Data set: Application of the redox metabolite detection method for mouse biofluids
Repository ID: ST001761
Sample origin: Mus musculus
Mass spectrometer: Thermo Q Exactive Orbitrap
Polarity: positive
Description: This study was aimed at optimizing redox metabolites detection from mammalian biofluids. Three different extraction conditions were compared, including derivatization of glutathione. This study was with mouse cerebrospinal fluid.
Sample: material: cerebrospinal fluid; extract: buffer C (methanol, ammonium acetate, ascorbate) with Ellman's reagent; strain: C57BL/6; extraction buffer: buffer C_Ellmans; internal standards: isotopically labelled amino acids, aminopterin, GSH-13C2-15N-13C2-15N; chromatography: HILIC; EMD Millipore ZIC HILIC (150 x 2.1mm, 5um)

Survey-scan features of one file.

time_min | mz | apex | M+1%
0.14 | 346.310 | 4.0e4 | -
0.17 | 437.043 | 3.1e4 | -
0.19 | 891.817 | 3.0e4 | -
0.19 | 128.071 | 2.9e4 | -
0.22 | 853.800 | 2.8e4 | -
0.24 | 186.185 | 4.1e4 | -
0.24 | 125.096 | 3.8e4 | -
0.24 | 464.144 | 3.8e4 | -
0.24 | 179.043 | 3.7e4 | -
0.24 | 444.308 | 3.5e4 | -
0.24 | 121.040 | 2.3e4 | -
0.27 | 540.446 | 3.5e4 | -
0.29 | 472.362 | 3.7e4 | -
0.29 | 251.046 | 3.4e4 | -
0.29 | 250.891 | 2.3e4 | -
0.32 | 189.148 | 3.3e4 | -
0.32 | 158.190 | 2.5e4 | -
0.34 | 238.200 | 3.0e4 | -
0.34 | 157.122 | 2.5e4 | -
0.39 | 123.080 | 2.9e4 | -
0.39 | 332.999 | 2.7e4 | -
0.39 | 305.171 | 2.3e4 | -
0.39 | 224.185 | 2.0e4 | -
0.42 | 612.181 | 3.2e4 | -
0.42 | 685.202 | 2.4e4 | -
0.44 | 173.119 | 3.6e4 | -
0.44 | 780.705 | 3.4e4 | -
0.44 | 197.154 | 3.1e4 | -
0.44 | 124.039 | 3.1e4 | -
0.44 | 139.075 | 2.9e4 | -
0.44 | 131.085 | 2.4e4 | -
0.44 | 738.660 | 2.3e4 | -
0.49 | 111.055 | 3.3e4 | -
0.49 | 183.101 | 2.5e4 | -
0.52 | 853.800 | 3.8e4 | -
0.52 | 141.051 | 3.0e4 | -
0.52 | 629.553 | 2.9e4 | -
0.52 | 866.811 | 2.9e4 | -
0.52 | 240.142 | 2.6e4 | -
0.52 | 125.096 | 2.6e4 | -
0.54 | 91.054 | 3.0e4 | -
0.54 | 839.785 | 2.6e4 | -
0.54 | 658.508 | 2.1e4 | -
0.59 | 312.228 | 2.8e4 | -
0.59 | 126.055 | 2.7e4 | -
0.59 | 317.149 | 2.6e4 | -
0.62 | 149.013 | 7.6e4 | -
0.62 | 621.438 | 3.5e4 | -
0.62 | 186.149 | 3.2e4 | -
0.62 | 319.284 | 3.1e4 | -
0.62 | 657.584 | 2.7e4 | -
0.62 | 891.817 | 2.7e4 | -
0.62 | 291.252 | 2.6e4 | -
0.62 | 362.210 | 2.6e4 | -
0.62 | 118.086 | 2.2e4 | -
0.64 | 665.465 | 3.0e4 | -
0.64 | 422.337 | 2.5e4 | -
0.64 | 221.074 | 2.2e4 | -
0.67 | 535.265 | 2.5e4 | -
0.67 | 127.112 | 2.5e4 | -
0.69 | 140.118 | 3.6e4 | -
0.69 | 480.233 | 3.5e4 | -
0.69 | 306.300 | 2.8e4 | -
0.69 | 150.128 | 2.2e4 | -
0.72 | 835.756 | 3.3e4 | -
0.72 | 200.201 | 2.8e4 | -
0.72 | 175.112 | 2.2e4 | -
0.74 | 237.169 | 3.8e4 | -
0.74 | 410.186 | 3.3e4 | -
0.74 | 427.213 | 2.9e4 | -
0.74 | 411.179 | 2.8e4 | -
0.74 | 296.243 | 2.6e4 | -
0.74 | 436.399 | 2.5e4 | -
0.74 | 471.105 | 2.2e4 | -
0.77 | 384.310 | 3.4e4 | -
0.77 | 392.167 | 2.7e4 | -
0.77 | 112.076 | 2.2e4 | -
0.77 | 193.159 | 1.9e4 | -
0.79 | 118.068 | 2.7e4 | -
0.79 | 600.467 | 2.7e4 | -
0.82 | 252.123 | 4.3e4 | -
0.82 | 934.873 | 3.6e4 | -
0.82 | 138.091 | 3.3e4 | -
0.82 | 370.147 | 2.0e4 | -
0.84 | 74.060 | 2.8e4 | -
0.84 | 158.137 | 2.6e4 | -
0.84 | 181.122 | 2.0e4 | -
0.87 | 150.112 | 4.1e4 | -
0.87 | 158.190 | 3.0e4 | -
0.87 | 180.159 | 2.6e4 | -
0.87 | 314.147 | 2.0e4 | -
0.89 | 126.128 | 2.8e4 | -
0.92 | 206.067 | 3.1e4 | -
0.92 | 172.097 | 2.7e4 | -
0.92 | 124.112 | 2.5e4 | -
0.94 | 332.999 | 3.4e4 | -
0.94 | 136.076 | 2.5e4 | -
0.97 | 322.910 | 2.9e4 | -
0.97 | 405.299 | 2.8e4 | -
0.97 | 710.627 | 2.6e4 | -
0.97 | 279.180 | 2.6e4 | -
0.97 | 461.272 | 2.5e4 | -
0.99 | 907.847 | 4.1e4 | -
0.99 | 211.169 | 3.4e4 | -
0.99 | 125.096 | 3.3e4 | -
0.99 | 183.101 | 2.6e4 | -
0.99 | 188.129 | 2.4e4 | -
1.02 | 74.105 | 2.9e4 | -
1.02 | 432.237 | 2.4e4 | -
1.05 | 220.182 | 3.3e4 | -
1.05 | 769.708 | 2.8e4 | -
1.05 | 464.143 | 2.7e4 | -
1.05 | 124.039 | 2.7e4 | -
1.07 | 130.154 | 2.5e4 | -
1.07 | 169.086 | 2.3e4 | -
1.10 | 225.196 | 2.8e4 | -
1.10 | 160.120 | 2.6e4 | -
1.10 | 143.081 | 2.2e4 | -
1.10 | 118.065 | 2.1e4 | -
1.12 | 926.812 | 3.1e4 | -
1.12 | 581.325 | 1.8e4 | -
1.15 | 333.299 | 3.1e4 | -
1.15 | 202.921 | 3.0e4 | -
1.15 | 230.175 | 2.9e4 | -
1.15 | 268.190 | 2.3e4 | -
1.15 | 136.076 | 2.2e4 | -
1.17 | 577.413 | 4.0e4 | -
1.17 | 337.296 | 3.7e4 | -
1.17 | 866.812 | 3.7e4 | -
1.17 | 685.615 | 3.3e4 | -
1.17 | 193.122 | 3.0e4 | -
1.17 | 540.446 | 2.9e4 | -
1.17 | 439.382 | 2.7e4 | -
1.17 | 196.126 | 2.6e4 | -
1.17 | 767.693 | 2.5e4 | -
1.17 | 172.141 | 2.1e4 | -
1.20 | 847.755 | 2.6e4 | -
1.20 | 109.101 | 2.6e4 | -
1.20 | 278.247 | 2.6e4 | -
1.20 | 157.122 | 2.4e4 | -
1.20 | 185.153 | 2.4e4 | -
1.20 | 366.321 | 2.3e4 | -
1.20 | 284.294 | 2.1e4 | -
1.22 | 74.093 | 9.8e4 | -
1.22 | 413.340 | 2.5e4 | -
1.22 | 229.085 | 2.1e4 | -
1.22 | 187.180 | 2.0e4 | -
1.22 | 127.112 | 1.9e4 | -
1.25 | 142.086 | 2.4e4 | -
1.25 | 249.206 | 2.1e4 | -
1.27 | 317.149 | 3.4e4 | -
1.27 | 186.185 | 3.2e4 | -
1.27 | 91.054 | 2.7e4 | -
1.27 | 522.280 | 2.6e4 | -
1.27 | 356.221 | 2.1e4 | -
1.30 | 122.060 | 3.3e4 | -
1.30 | 144.065 | 3.3e4 | -
1.30 | 141.051 | 3.3e4 | -
1.30 | 480.233 | 2.5e4 | -
1.32 | 322.909 | 3.5e4 | -
1.32 | 168.123 | 3.2e4 | -
1.32 | 759.220 | 3.0e4 | -
1.32 | 934.871 | 2.9e4 | -
1.32 | 210.181 | 2.8e4 | -
1.32 | 296.243 | 2.5e4 | -
1.32 | 128.071 | 2.1e4 | -
1.35 | 123.080 | 2.5e4 | -
1.35 | 305.171 | 2.3e4 | -
1.35 | 277.237 | 2.2e4 | -
1.37 | 247.226 | 2.5e4 | -
1.37 | 600.466 | 2.3e4 | -
1.37 | 229.199 | 2.2e4 | -
1.40 | 74.080 | 8.3e4 | -
1.40 | 339.311 | 8.3e4 | -
1.40 | 121.039 | 3.3e4 | -
1.40 | 489.303 | 3.3e4 | -
1.40 | 304.204 | 2.6e4 | -
1.40 | 236.112 | 2.0e4 | -
1.42 | 411.178 | 3.3e4 | -
1.42 | 143.107 | 3.3e4 | -
1.42 | 384.310 | 2.8e4 | -
1.42 | 294.263 | 2.7e4 | -
1.42 | 181.122 | 2.3e4 | -
1.42 | 198.112 | 2.2e4 | -
1.45 | 225.196 | 2.4e4 | -
1.47 | 203.143 | 3.3e4 | -
1.47 | 197.154 | 2.8e4 | -
1.47 | 120.044 | 2.5e4 | -
1.50 | 118.068 | 2.8e4 | -
1.50 | 464.144 | 2.3e4 | -
1.50 | 193.159 | 2.3e4 | -
1.50 | 127.112 | 2.2e4 | -
1.52 | 839.785 | 3.2e4 | -
1.52 | 362.369 | 2.1e4 | -
1.55 | 835.756 | 3.3e4 | -
1.55 | 280.104 | 2.8e4 | -
1.55 | 759.220 | 2.8e4 | -
1.55 | 332.005 | 2.4e4 | -
1.55 | 153.127 | 2.3e4 | -
1.55 | 268.190 | 2.1e4 | -
1.55 | 229.086 | 1.9e4 | -
1.55 | 87.044 | 1.9e4 | -
1.57 | 713.646 | 2.6e4 | -
1.57 | 256.175 | 2.3e4 | -
1.57 | 250.891 | 2.2e4 | -
1.57 | 191.128 | 2.1e4 | -
1.60 | 291.252 | 3.7e4 | -
1.60 | 422.337 | 3.4e4 | -
1.60 | 333.299 | 2.4e4 | -
1.60 | 160.120 | 2.3e4 | -
1.60 | 118.065 | 2.2e4 | -
1.60 | 175.112 | 2.1e4 | -
1.62 | 708.486 | 4.9e4 | -
1.62 | 362.210 | 3.1e4 | -
1.62 | 284.206 | 3.0e4 | -
1.62 | 483.408 | 2.9e4 | -
1.62 | 279.180 | 2.9e4 | -
1.62 | 710.627 | 2.7e4 | -
1.62 | 179.997 | 2.6e4 | -
1.62 | 300.201 | 2.4e4 | -
1.62 | 294.263 | 2.3e4 | -
1.62 | 450.369 | 2.1e4 | -
1.65 | 74.089 | 2.3e4 | -
1.67 | 364.136 | 4.7e4 | -
1.67 | 118.086 | 3.3e4 | -
1.67 | 125.096 | 2.4e4 | -
1.67 | 111.117 | 2.4e4 | -
1.70 | 684.612 | 6.6e4 | -
1.70 | 280.162 | 2.9e4 | -
1.70 | 682.596 | 2.8e4 | -
1.70 | 185.117 | 2.5e4 | -
1.70 | 405.299 | 2.3e4 | -
1.72 | 240.142 | 2.7e4 | -
1.72 | 202.921 | 2.7e4 | -
1.75 | 172.141 | 2.4e4 | -
1.80 | 930.425 | 1.1e5 | 68
1.80 | 902.393 | 5.4e4 | -
1.80 | 850.250 | 4.0e4 | -
1.80 | 417.039 | 3.7e4 | -
1.80 | 778.229 | 3.4e4 | -
1.80 | 657.584 | 3.3e4 | -
1.80 | 306.299 | 3.3e4 | -
1.82 | 702.211 | 6.7e4 | -
1.82 | 628.193 | 6.6e4 | -
1.82 | 74.114 | 5.4e4 | -
1.82 | 629.194 | 4.7e4 | -
1.82 | 554.175 | 4.6e4 | -
1.82 | 445.120 | 4.0e4 | -
1.82 | 613.181 | 2.7e4 | -
1.85 | 459.361 | 8.7e4 | -
1.85 | 413.340 | 8.4e4 | -
1.85 | 459.415 | 8.4e4 | -
1.85 | 371.100 | 7.8e4 | -
1.85 | 914.958 | 5.0e4 | -
1.85 | 484.948 | 3.6e4 | -
1.85 | 473.377 | 3.2e4 | -
1.85 | 355.284 | 3.1e4 | -
1.87 | 74.094 | 1.1e5 | -
1.87 | 684.201 | 1.1e5 | 64
1.87 | 338.341 | 9.2e4 | -
1.87 | 419.103 | 6.6e4 | -
1.87 | 223.063 | 6.2e4 | -
1.87 | 530.071 | 6.0e4 | -
1.87 | 297.082 | 5.2e4 | -
1.87 | 445.331 | 4.8e4 | -
1.87 | 400.254 | 4.7e4 | -
1.87 | 444.308 | 4.3e4 | -
1.87 | 109.101 | 2.7e4 | -
1.90 | 538.163 | 8.0e4 | 38
1.90 | 392.253 | 8.0e4 | -
1.90 | 437.311 | 4.6e4 | -
1.90 | 505.981 | 4.5e4 | -
1.90 | 427.246 | 4.1e4 | -
1.90 | 760.218 | 3.9e4 | -
1.90 | 483.309 | 3.9e4 | -
1.92 | 438.971 | 4.9e4 | -
1.92 | 759.220 | 4.9e4 | -
1.92 | 908.948 | 3.5e4 | -
1.92 | 503.984 | 3.2e4 | -
1.92 | 275.258 | 3.2e4 | -
1.95 | 505.410 | 1.1e5 | 36
1.95 | 332.148 | 1.1e5 | -
1.95 | 448.951 | 1.0e5 | -
1.95 | 378.968 | 9.7e4 | -
1.95 | 299.161 | 9.3e4 | -
1.95 | 388.211 | 8.4e4 | -
1.95 | 464.948 | 8.2e4 | -
1.95 | 374.062 | 7.0e4 | -
1.95 | 758.220 | 6.3e4 | -
1.95 | 479.323 | 5.6e4 | -
1.95 | 409.280 | 4.6e4 | -
1.95 | 864.944 | 3.8e4 | -
1.97 | 397.178 | 1.2e5 | -
1.97 | 360.237 | 6.3e4 | -
1.97 | 374.289 | 5.9e4 | -
1.97 | 470.268 | 4.9e4 | -
1.97 | 516.056 | 3.8e4 | -
1.97 | 832.238 | 3.3e4 | -
1.97 | 319.226 | 2.9e4 | -
2.00 | 356.242 | 8.9e4 | -
2.00 | 639.014 | 8.6e4 | -
2.00 | 567.003 | 8.6e4 | -
2.00 | 311.185 | 8.1e4 | -
2.00 | 469.084 | 6.2e4 | -
2.00 | 395.036 | 5.9e4 | -
2.00 | 571.959 | 5.1e4 | -
2.00 | 294.263 | 4.6e4 | -
2.00 | 348.201 | 4.4e4 | -
2.00 | 330.263 | 4.4e4 | -
2.00 | 595.034 | 4.1e4 | -
2.00 | 616.477 | 3.8e4 | -
2.00 | 484.311 | 3.8e4 | -
2.00 | 345.274 | 3.8e4 | -
2.00 | 588.446 | 3.5e4 | -
2.00 | 118.065 | 3.1e4 | -
2.02 | 249.205 | 8.3e4 | -
2.02 | 372.065 | 8.3e4 | -
2.02 | 424.026 | 5.4e4 | -
2.02 | 284.221 | 5.2e4 | -
2.02 | 200.201 | 4.7e4 | -
2.02 | 189.148 | 4.3e4 | -
2.02 | 308.279 | 3.9e4 | -
2.02 | 270.242 | 3.2e4 | -
2.02 | 139.075 | 3.0e4 | -
2.05 | 239.127 | 6.9e4 | -
2.05 | 284.185 | 5.6e4 | -
2.05 | 159.157 | 5.0e4 | -
2.05 | 333.090 | 4.1e4 | -
2.07 | 301.284 | 6.3e4 | -
2.07 | 233.174 | 6.0e4 | -
2.07 | 272.222 | 4.8e4 | -
2.07 | 280.175 | 4.0e4 | -
2.07 | 279.180 | 3.2e4 | -
2.07 | 205.137 | 2.9e4 | -
2.10 | 309.227 | 1.0e5 | -
2.10 | 211.169 | 9.4e4 | -
2.10 | 437.345 | 8.6e4 | -
2.10 | 408.272 | 6.6e4 | -
2.10 | 175.148 | 5.9e4 | -
2.10 | 272.258 | 5.7e4 | -
2.10 | 400.305 | 4.8e4 | -
2.10 | 199.133 | 4.1e4 | -
2.10 | 358.201 | 3.9e4 | -
2.10 | 458.231 | 3.9e4 | -
2.10 | 279.093 | 3.8e4 | -
2.10 | 277.237 | 3.0e4 | -
2.12 | 259.237 | 9.9e4 | -
2.12 | 164.107 | 4.7e4 | -
2.12 | 577.412 | 3.9e4 | -
2.12 | 101.096 | 3.7e4 | -
2.12 | 463.146 | 3.6e4 | -
2.12 | 160.181 | 2.7e4 | -
2.15 | 238.004 | 1.0e5 | -
2.15 | 652.410 | 7.7e4 | -
2.15 | 696.435 | 5.2e4 | -
2.15 | 115.075 | 4.9e4 | -
2.15 | 254.075 | 4.7e4 | -
2.15 | 123.080 | 4.5e4 | -
2.15 | 432.237 | 3.2e4 | -
2.17 | 390.284 | 1.2e5 | -
2.17 | 846.750 | 4.9e4 | -
2.17 | 288.253 | 4.5e4 | -
2.17 | 125.096 | 4.4e4 | -
2.20 | 220.133 | 1.2e5 | 26
2.20 | 242.174 | 7.4e4 | -
2.20 | 152.026 | 7.3e4 | -
2.20 | 144.927 | 6.9e4 | -
2.20 | 197.153 | 5.9e4 | -
2.20 | 500.305 | 5.2e4 | -
2.20 | 198.112 | 5.0e4 | -
2.20 | 237.169 | 4.9e4 | -
2.20 | 614.482 | 4.7e4 | -
2.20 | 107.070 | 4.3e4 | -
2.22 | 240.195 | 6.6e4 | -
2.22 | 257.222 | 4.8e4 | -
2.22 | 358.979 | 4.6e4 | -
2.25 | 198.185 | 7.6e4 | -
2.25 | 234.148 | 5.2e4 | -
2.25 | 621.438 | 4.8e4 | -
2.25 | 417.039 | 4.8e4 | -
2.25 | 853.799 | 4.1e4 | -
2.25 | 186.185 | 4.0e4 | -
2.25 | 183.101 | 3.7e4 | -
2.25 | 448.348 | 3.6e4 | -
2.25 | 244.932 | 3.2e4 | -
2.27 | 115.054 | 1.2e5 | -
2.27 | 116.062 | 8.6e4 | -
2.27 | 165.010 | 8.6e4 | -
2.27 | 504.337 | 6.5e4 | -
2.27 | 128.062 | 6.2e4 | -
2.27 | 168.039 | 6.1e4 | -
2.27 | 129.070 | 5.7e4 | -
2.27 | 459.067 | 5.4e4 | -
2.27 | 186.149 | 5.3e4 | -
2.27 | 317.279 | 5.1e4 | -
2.27 | 243.206 | 5.1e4 | -
2.27 | 141.010 | 5.0e4 | -
2.27 | 131.106 | 4.2e4 | -
2.30 | 155.106 | 8.3e4 | -
2.30 | 226.069 | 7.9e4 | -
